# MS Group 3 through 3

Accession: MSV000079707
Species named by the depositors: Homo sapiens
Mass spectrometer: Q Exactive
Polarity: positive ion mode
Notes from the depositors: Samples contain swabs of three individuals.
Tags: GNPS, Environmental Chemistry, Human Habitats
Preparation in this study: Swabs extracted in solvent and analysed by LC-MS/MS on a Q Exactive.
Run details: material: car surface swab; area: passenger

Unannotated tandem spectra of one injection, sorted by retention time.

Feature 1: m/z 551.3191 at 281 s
125.096 100
107.086 85
95.086 58
123.081 57
81.071 56
99.044 54
109.102 54
109.065 52
227.127 51
89.060 51
97.102 48
93.070 47
193.121 46
119.086 46
165.090 45
123.044 44
249.151 44
149.096 43

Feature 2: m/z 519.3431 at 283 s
519.335 100
125.096 10
107.086 10
95.086 8
109.065 7
93.070 7
123.081 6
149.096 6
99.044 6
109.101 6
111.081 6
81.071 5
119.086 5
133.101 5
121.101 5
95.049 5
85.066 5
147.118 5

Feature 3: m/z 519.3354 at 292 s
519.334 100
125.096 12
107.086 10
95.086 10
109.102 9
121.101 9
81.071 8
133.101 7
119.086 6
93.070 6
109.065 6
123.081 6
149.096 5
163.076 5
95.050 5
97.102 5
135.080 4
99.045 4

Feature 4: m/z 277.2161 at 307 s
93.070 100
135.117 89
121.101 87
107.086 69
95.086 67
81.070 63
79.055 58
149.132 40
109.101 40
149.023 36
133.101 34
91.055 33
119.086 31
105.070 31
147.117 27
165.055 26
147.044 18
151.114 18

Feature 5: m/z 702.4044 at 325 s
605.423 100
606.426 41
89.060 14
133.086 9
607.429 6
87.045 3
177.112 3
283.263 3
102.068 2

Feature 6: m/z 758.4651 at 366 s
633.454 100
634.458 42
677.480 17
678.484 15
635.461 6
679.487 4
89.060 3

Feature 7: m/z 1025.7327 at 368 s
1025.731 100
283.263 14
89.061 2
117.091 2
284.272 2
133.087 2
85.102 1
95.087 1
495.273 1
87.045 1
115.113 1
255.235 1
347.322 1
173.155 1

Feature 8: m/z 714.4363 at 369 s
589.428 100
590.432 39
633.454 29
634.458 24
635.460 8
89.060 6
591.433 5
133.086 3
311.294 3

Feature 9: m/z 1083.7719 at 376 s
1083.773 100
173.156 2
117.093 2
115.113 2
89.061 1
174.160 1
87.045 1
311.298 1
116.116 1
592.501 1
164.977 1

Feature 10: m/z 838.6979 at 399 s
255.232 100
256.235 18
89.060 10
85.102 4
838.698 4
133.086 3
117.091 3

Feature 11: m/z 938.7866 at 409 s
283.263 100
284.266 21
255.232 12
89.060 11
311.294 8
938.785 5
85.102 5
133.088 4
97.102 2
256.235 2
117.091 2
312.298 2

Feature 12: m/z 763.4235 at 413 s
763.424 100
643.475 12
573.433 8
529.406 7
644.480 5
89.061 3
557.435 2
117.093 2
85.077 2
133.088 2
530.421 2
574.445 2
112.088 2
115.077 1
239.089 1
87.045 1
558.449 1
601.473 1

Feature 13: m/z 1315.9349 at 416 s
1315.941 100
117.092 4
547.964 3
127.893 3
605.939 3
173.156 3
541.649 3
939.992 3
115.113 3
162.055 2

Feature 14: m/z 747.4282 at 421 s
747.429 100
627.480 13
628.484 5
557.438 3
513.411 1
239.086 1
89.061 1
142.940 1
112.088 1
629.499 1
283.117 1
117.093 1
514.426 1
283.268 1
87.045 1

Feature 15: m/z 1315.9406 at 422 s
1315.940 100
173.156 3
131.231 2
106.327 2

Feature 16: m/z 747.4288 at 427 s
747.429 100
627.480 13
628.484 6
239.087 1
557.438 1
142.939 1
265.101 1
89.059 1
112.087 1

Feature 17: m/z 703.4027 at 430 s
703.403 100
583.454 11
584.457 5
239.086 1
623.443 1
142.939 1
89.060 1
311.300 1
283.267 1
265.106 1
195.063 1
269.251 1
585.473 1
297.284 1
151.036 1

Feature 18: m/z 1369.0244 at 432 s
173.153 100
115.112 72
117.091 47
101.096 14
175.133 12
174.160 11
115.077 11
231.195 11
447.356 9
116.117 6
118.096 5
99.082 5
233.177 4
87.045 3
97.102 3
448.357 2
159.139 2

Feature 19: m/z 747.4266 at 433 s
747.429 100
627.480 11
628.485 6
283.268 2
89.061 2
117.092 1
87.045 1
311.298 1
85.102 1

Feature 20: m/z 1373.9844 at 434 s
1373.985 100
173.155 5
1177.339 4
153.923 3
766.598 3
838.229 3
427.306 3
269.757 3
460.431 3
336.206 3
139.891 3
119.949 2
181.050 2
124.895 2

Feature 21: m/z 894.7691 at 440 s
283.263 100
255.232 48
284.266 26
311.294 22
89.061 13
312.297 12
85.102 8
256.235 7
894.762 6
117.093 6
133.088 4
115.077 3
285.274 3
87.045 3
255.207 3
175.135 2
83.087 2

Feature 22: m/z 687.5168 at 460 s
619.527 100
620.530 48
90.977 25
621.532 8
619.430 3
89.061 3

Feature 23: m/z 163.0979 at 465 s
163.100 100
83.061 100
148.087 91
124.087 69
107.061 45
122.071 21
147.092 15
123.092 12
123.080 12
124.078 11
113.965 10
136.089 8
95.061 6
121.078 5
131.974 5
105.035 5
81.046 5
123.068 5

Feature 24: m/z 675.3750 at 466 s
675.370 100
89.061 18
90.977 14
555.421 12
133.086 10
226.955 10
667.542 9
664.882 8
158.964 8
665.067 7
80.949 6
665.238 6
283.268 5
177.114 5
643.218 5
556.437 5
665.404 5
654.957 5

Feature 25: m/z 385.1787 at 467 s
385.178 100
90.977 50
324.326 28
368.388 19
325.336 8
80.949 5
238.908 4
338.383 2
217.197 2
95.087 2
221.925 2
171.079 2
249.917 2
82.946 2
83.086 1
236.910 1
81.071 1
233.752 1

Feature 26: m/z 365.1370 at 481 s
90.977 100
365.135 76
220.936 12
224.940 7
103.027 6
128.860 5
92.904 5

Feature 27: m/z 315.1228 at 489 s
149.062 100
105.035 17
150.065 12
102.093 5
248.902 3
293.865 3

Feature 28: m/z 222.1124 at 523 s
155.975 100
200.972 99
222.116 83
177.959 63
178.125 41
119.050 38
113.964 34
156.983 32
159.971 30
141.959 29
200.020 24
165.057 23
93.071 18
163.041 17
135.046 15
174.996 15
137.965 15
149.024 14
